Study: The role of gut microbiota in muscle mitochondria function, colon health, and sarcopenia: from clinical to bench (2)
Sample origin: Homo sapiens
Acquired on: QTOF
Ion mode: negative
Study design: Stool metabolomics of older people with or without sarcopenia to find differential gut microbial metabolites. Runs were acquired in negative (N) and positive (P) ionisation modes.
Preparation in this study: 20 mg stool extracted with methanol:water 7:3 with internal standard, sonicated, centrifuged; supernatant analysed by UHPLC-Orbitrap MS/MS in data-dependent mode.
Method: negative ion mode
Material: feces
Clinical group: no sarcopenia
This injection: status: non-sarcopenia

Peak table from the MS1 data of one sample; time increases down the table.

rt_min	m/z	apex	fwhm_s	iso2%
6.17	258.819	3.8e2	6	-
6.17	369.224	3.8e2	6	-
6.18	551.267	4.2e2	5	-
6.18	186.121	3.0e2	3	-
6.20	153.868	2.7e2	4	-
6.21	573.186	8.7e2	3	-
6.21	597.230	8.7e2	3	-
6.21	987.473	7.9e2	2	-
6.21	635.175	7.9e2	3	-
6.21	413.199	6.8e2	4	-
6.21	640.092	6.0e2	2	-
6.21	129.092	4.9e2	6	-
6.21	1053.441	4.6e2	2	-
6.21	679.165	4.2e2	2	-
6.21	575.183	3.9e2	2	-
6.21	110.984	3.4e2	18	-
6.21	673.215	3.4e2	2	-
6.22	411.217	8.0e2	3	-
6.22	167.108	4.3e2	2	-
6.23	541.282	4.6e2	4	-
6.24	573.229	9.6e2	3	-
6.24	249.015	4.9e2	4	-
6.24	624.073	3.6e2	2	-
6.24	586.100	3.5e2	2	-
6.25	584.101	6.0e2	3	-
6.25	497.208	5.6e2	3	-
6.25	544.213	4.5e2	2	-
6.25	253.144	4.5e2	2	-
6.25	241.145	3.0e2	5	-
6.26	499.917	2.7e2	9	-
6.26	413.234	5.9e2	4	-
6.27	458.110	5.7e2	5	-
6.27	406.040	4.8e2	6	-
6.27	577.170	4.4e2	5	-
6.28	542.199	1.0e3	4	-
6.28	620.062	7.5e2	2	-
6.28	913.435	6.5e2	2	-
6.28	553.173	3.9e2	2	-
6.28	395.246	3.8e2	9	-
6.28	327.217	2.8e2	8	-
6.29	555.189	7.9e2	5	-
6.29	618.063	7.9e2	4	-
6.29	539.225	7.5e2	5	-
6.29	618.184	3.2e2	3	-
6.29	621.160	2.7e2	2	-
6.30	328.021	4.3e2	4	-
6.30	257.175	4.2e2	7	-
6.30	211.000	2.9e2	3	-
6.31	311.188	4.2e2	2	-
6.33	467.209	4.9e2	18	-
6.35	496.273	2.9e2	2	-
6.36	415.215	7.2e2	5	-
6.36	479.109	4.9e2	2	-
6.36	941.508	4.0e2	2	-
6.36	415.143	3.6e2	2	-
6.36	463.269	3.1e2	7	-
6.37	562.227	9.4e2	3	-
6.37	499.232	8.2e2	3	-
6.37	256.822	3.9e2	43	-
6.37	493.315	3.1e2	3	-
6.38	463.306	5.5e2	3	-
6.38	241.793	4.1e2	18	-
6.38	179.841	3.5e2	7	-
6.39	589.301	5.5e2	38	-
6.39	94.981	2.8e2	4	-
6.40	119.037	2.3e2	4	-
6.41	327.217	6.3e2	5	-
6.41	373.168	6.0e2	11	-
6.41	220.846	4.5e2	41	-
6.41	166.865	4.0e2	8	-
6.41	241.144	3.4e2	11	-
6.41	158.847	3.2e2	12	-
6.41	539.303	2.9e2	3	-
6.41	149.060	3.1e2	4	-
6.42	203.832	5.4e2	43	-
6.43	513.288	3.0e2	5	-
6.43	317.149	2.9e2	3	-
6.43	550.228	2.7e2	2	-
6.44	493.222	9.0e2	4	-
6.44	556.218	4.7e2	4	-
6.44	981.015	2.8e2	10	-
6.45	141.128	8.4e2	32	-
6.45	138.019	2.9e2	3	-
6.46	153.868	3.2e2	8	-
6.48	587.285	5.1e2	8	-
6.48	325.201	3.3e2	2	-
6.49	454.189	5.4e2	3	-
6.49	393.276	3.3e2	12	-
6.49	171.102	3.1e2	3	-
6.49	768.862	2.5e2	3	-
6.50	479.191	4.1e2	3	-
6.50	481.208	4.0e2	3	-
6.50	407.279	3.0e2	5	-
6.51	415.215	7.4e2	4	-
6.51	365.206	5.3e2	5	-
6.51	488.239	3.6e2	2	-
6.51	257.175	3.4e2	9	-
6.51	435.285	3.1e2	2	-
6.51	367.208	3.0e2	4	-
6.51	465.285	2.4e2	4	-
6.51	158.939	3.3e2	6	-
6.51	634.887	2.8e2	7	-
6.52	363.941	3.9e2	71	-
6.53	565.282	5.5e2	7	-
6.54	201.109	4.6e2	4	-
6.54	554.202	3.9e2	3	-
6.54	166.866	2.8e2	5	-
6.55	539.268	2.9e2	5	-
6.55	493.313	2.5e2	3	-
6.56	592.238	5.8e2	2	-
6.56	197.930	2.9e2	4	-
6.56	362.160	1.1e3	2	-
6.56	335.141	3.5e2	2	-
6.56	556.218	3.4e2	3	-
6.56	189.860	2.8e2	5	-
6.57	299.165	9.8e2	3	-
6.57	411.183	8.9e2	4	-
6.58	301.238	4.3e2	3	-
6.58	327.217	3.9e2	7	-
6.58	211.000	3.6e2	22	-
6.59	258.819	3.8e2	40	-
6.60	364.939	2.9e2	8	-
6.61	461.289	4.1e2	2	-
6.61	393.276	3.1e2	4	-
6.62	392.228	8.6e2	4	-
6.62	182.930	4.7e2	16	-
6.62	455.206	3.5e2	3	-
6.62	539.304	3.2e2	5	-
6.62	369.172	2.5e2	3	-
6.64	198.907	6.8e2	46	-
6.64	191.858	2.8e2	2	-
6.65	529.866	2.8e2	6	-
6.66	192.958	9.4e2	79	-
6.66	511.325	3.2e2	5	-
6.66	405.263	6.6e2	4	-
6.66	539.268	3.5e2	3	-
6.67	269.249	2.8e2	4	-
6.68	465.285	3.4e2	11	-
6.68	768.860	2.5e2	7	-
6.69	497.347	1.1e3	3	-
6.69	473.302	7.5e2	3	-
6.69	275.036	4.0e2	2	-
6.69	103.977	3.2e2	17	-
6.69	286.128	2.6e2	4	-
6.70	407.279	1.0e3	3	-
6.70	443.256	3.8e2	2	-
6.71	243.160	9.2e2	3	-
6.71	467.209	5.6e2	7	-
6.72	257.175	3.3e2	6	-
6.73	373.259	6.5e2	2	-
6.73	222.831	4.6e2	24	-
6.73	326.013	3.8e2	4	-
6.74	495.330	3.4e2	11	-
6.74	467.275	3.0e2	4	-
6.74	243.791	2.9e2	6	-
6.74	364.939	2.7e2	3	-
6.75	218.005	2.5e2	4	-
6.77	200.138	2.9e2	5	-
6.78	224.826	4.5e2	40	-
6.79	463.305	7.7e2	4	-
6.80	513.286	3.6e2	6	-
6.80	981.014	2.6e2	5	-
6.80	417.321	6.4e2	65	-
6.81	173.013	4.5e2	34	-
6.81	166.865	4.3e2	10	-
6.81	421.129	3.9e2	2	-
6.81	253.827	3.3e2	11	-
6.81	269.248	3.1e2	5	-
6.81	216.169	3.0e2	4	-
6.81	269.175	2.4e2	2	-
6.82	222.834	3.9e2	2	-
6.83	316.132	3.7e2	5	-
6.83	563.267	2.6e2	2	-
6.84	554.202	3.8e2	3	-
6.84	768.860	2.9e2	5	-
6.84	364.937	2.9e2	11	-
6.84	119.037	2.7e2	5	-
6.85	511.272	5.9e2	5	-
6.85	983.989	4.2e2	391	-
6.85	191.858	2.4e2	5	-
6.86	119.947	4.9e2	44	-
6.86	425.198	4.1e2	3	-
6.86	451.061	3.9e2	2	-
6.86	260.946	3.7e2	3	-
6.86	197.929	3.3e2	11	-
6.86	400.117	3.2e2	2	-
6.87	539.304	6.7e2	7	-
6.87	143.991	3.5e2	15	-
6.88	499.232	1.1e3	3	-
6.88	497.294	3.0e2	4	-
6.88	511.325	2.8e2	5	-
6.88	465.285	2.3e2	4	-
6.89	211.946	1.1e3	30	-
6.89	475.187	7.6e2	2	-
6.89	634.889	3.2e2	5	-
6.90	407.279	7.0e2	6	-
6.90	199.902	3.9e2	20	-
6.90	473.173	3.5e2	2	-
6.90	335.185	8.6e2	3	-
6.90	437.196	8.5e2	3	-
